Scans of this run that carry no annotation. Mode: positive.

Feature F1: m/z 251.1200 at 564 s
mz_array = [190.995, 204.992, 207.082, 218.977, 222.974, 233.108];
intensity_array = [4.7, 10.1, 6.2, 18.6, 100.0, 11.9];

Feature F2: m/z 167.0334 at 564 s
mz_array = [79.095, 107.105, 120.103, 121.126, 125.115, 127.048, 135.005, 137.011, 139.079, 149.043];
intensity_array = [11.7, 12.8, 21.4, 34.2, 17.7, 100.0, 70.1, 26.1, 73.2, 89.6];

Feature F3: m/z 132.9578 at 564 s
mz_array = [87.039, 88.009, 88.999, 90.067, 101.009, 115.139];
intensity_array = [10.7, 7.2, 100.0, 4.3, 62.6, 5.2];

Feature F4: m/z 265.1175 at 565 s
mz_array = [136.167, 147.118, 219.201, 247.285];
intensity_array = [7.0, 13.2, 11.8, 100.0];

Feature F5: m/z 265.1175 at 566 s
mz_array = [84.117, 129.173, 136.119, 147.092, 219.143, 247.186];
intensity_array = [4.6, 28.6, 5.7, 11.6, 10.8, 100.0];

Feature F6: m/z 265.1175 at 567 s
mz_array = [130.127, 147.135, 219.175, 247.256];
intensity_array = [100.0, 7.8, 6.8, 66.0];

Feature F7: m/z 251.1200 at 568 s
mz_array = [190.982, 204.984, 207.045, 219.001, 223.009, 233.138];
intensity_array = [4.6, 8.5, 8.1, 17.0, 100.0, 10.9];

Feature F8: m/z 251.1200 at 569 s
mz_array = [190.962, 204.974, 207.059, 209.044, 218.985, 223.032, 233.171];
intensity_array = [5.6, 7.6, 6.3, 4.8, 15.6, 100.0, 11.1];

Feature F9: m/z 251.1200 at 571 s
mz_array = [190.945, 204.967, 207.063, 218.961, 223.010, 233.123];
intensity_array = [5.0, 5.4, 7.1, 16.0, 100.0, 10.3];

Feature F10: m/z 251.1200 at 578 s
mz_array = [191.035, 204.971, 207.030, 209.095, 219.005, 222.997, 233.143];
intensity_array = [5.1, 5.2, 5.6, 4.4, 15.5, 100.0, 10.9];

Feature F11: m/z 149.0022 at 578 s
mz_array = [107.095, 117.004, 121.023, 131.135];
intensity_array = [10.1, 33.7, 100.0, 7.9];

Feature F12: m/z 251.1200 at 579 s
mz_array = [191.031, 204.994, 207.075, 219.055, 223.052, 233.181];
intensity_array = [5.2, 6.4, 5.6, 16.6, 100.0, 14.4];

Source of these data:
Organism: Homo sapiens
MS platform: LTQ Orbitrap Velos (Thermo Scientific)
Material: maternal plasma
Title: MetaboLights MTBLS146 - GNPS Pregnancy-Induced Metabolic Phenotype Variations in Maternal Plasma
